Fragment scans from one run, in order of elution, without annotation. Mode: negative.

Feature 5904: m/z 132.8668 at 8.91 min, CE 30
132.867   100
132.895   1

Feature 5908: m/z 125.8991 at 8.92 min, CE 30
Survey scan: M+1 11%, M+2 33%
125.899   100
125.872   1

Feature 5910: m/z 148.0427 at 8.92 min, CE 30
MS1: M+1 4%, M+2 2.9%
61.987   100
57.975   84
103.956   82
62.984   43
63.992   29
62.991   15
148.043   15
121.112   7
60.015   7
103.075   6
68.086   6
69.076   6

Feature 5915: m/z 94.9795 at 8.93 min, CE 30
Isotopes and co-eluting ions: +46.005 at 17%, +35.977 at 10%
76.969   100
94.980   46

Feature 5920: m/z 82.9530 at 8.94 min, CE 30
82.953   100
66.958   3

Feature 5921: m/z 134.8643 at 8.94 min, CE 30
134.865   100
92.024   1

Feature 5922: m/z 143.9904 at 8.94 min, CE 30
61.987   100
125.990   17
71.013   6
72.016   6
141.985   6

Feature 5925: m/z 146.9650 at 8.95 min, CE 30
61.987   100

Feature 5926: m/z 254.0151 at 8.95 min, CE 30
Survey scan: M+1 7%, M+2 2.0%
61.987   100

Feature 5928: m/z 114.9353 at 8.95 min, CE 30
114.935   100
71.049   2
59.013   1

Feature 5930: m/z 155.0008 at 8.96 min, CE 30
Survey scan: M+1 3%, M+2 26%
59.013   100

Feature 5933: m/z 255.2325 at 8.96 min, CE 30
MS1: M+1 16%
255.233   100
61.987   6
172.957   3
154.946   3
236.938   1
194.939   1

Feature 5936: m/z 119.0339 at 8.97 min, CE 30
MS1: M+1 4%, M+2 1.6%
61.987   100
94.029   36
107.284   16
95.694   14
87.325   14
92.242   14
66.783   13

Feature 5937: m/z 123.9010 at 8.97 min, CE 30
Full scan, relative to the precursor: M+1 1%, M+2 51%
123.901   100
123.812   1
123.993   1
123.987   1

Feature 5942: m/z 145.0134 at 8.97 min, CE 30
145.013   100
71.013   71
101.071   59
115.003   52
83.049   35
74.024   27
87.008   23
59.013   23
99.080   22
81.912   22
57.908   22
101.060   21
136.949   21
81.069   20
112.975   19

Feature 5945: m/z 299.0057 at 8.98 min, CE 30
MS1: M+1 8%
217.003   100
59.013   20
174.992   14
61.987   5

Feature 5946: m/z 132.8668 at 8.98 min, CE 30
132.867   100

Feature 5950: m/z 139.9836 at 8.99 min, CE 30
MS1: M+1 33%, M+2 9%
59.013   100
139.984   87
95.933   35
76.022   5

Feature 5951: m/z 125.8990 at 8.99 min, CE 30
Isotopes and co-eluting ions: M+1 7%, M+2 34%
125.899   100

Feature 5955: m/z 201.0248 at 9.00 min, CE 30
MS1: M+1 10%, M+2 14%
59.013   100
201.025   32
157.035   13

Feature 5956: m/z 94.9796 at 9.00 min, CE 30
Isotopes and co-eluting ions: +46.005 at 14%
76.969   100
94.980   46

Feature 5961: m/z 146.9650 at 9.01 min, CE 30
61.987   100

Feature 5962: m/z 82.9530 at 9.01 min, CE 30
82.953   100
66.958   4

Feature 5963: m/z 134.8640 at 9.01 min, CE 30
134.865   100
135.030   1
135.044   1
135.050   1
134.893   1
134.975   1

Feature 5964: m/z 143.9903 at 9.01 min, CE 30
61.987   100
125.990   16
71.013   10
72.016   8
82.000   5
141.985   4

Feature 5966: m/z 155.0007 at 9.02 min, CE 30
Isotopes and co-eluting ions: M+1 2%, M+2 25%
59.013   100

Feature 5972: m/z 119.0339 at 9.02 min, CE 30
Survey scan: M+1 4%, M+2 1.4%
61.987   100
94.029   36
79.956   24
85.951   16
59.079   15

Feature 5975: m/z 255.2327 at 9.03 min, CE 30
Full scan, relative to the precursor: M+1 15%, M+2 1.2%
255.233   100
61.987   7
172.957   3
154.947   3
236.938   1

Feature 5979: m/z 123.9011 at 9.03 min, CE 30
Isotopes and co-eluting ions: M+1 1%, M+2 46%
123.901   100
123.812   1
123.993   1

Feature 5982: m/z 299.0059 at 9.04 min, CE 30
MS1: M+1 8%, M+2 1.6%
217.002   100
59.013   22
174.992   14

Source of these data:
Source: Mus musculus
Instrument: Thermo Q Exactive HF-X Orbitrap
Sample: genotype: wild type; treatment: fed (control); extract: acetonitrile/methanol/water 4/4/2; method: HILIC negative mode; material: Liver; chromatography: HILIC; Merck ZIC-HILIC (2.1x100 mm, 3.5 μm)
Dataset: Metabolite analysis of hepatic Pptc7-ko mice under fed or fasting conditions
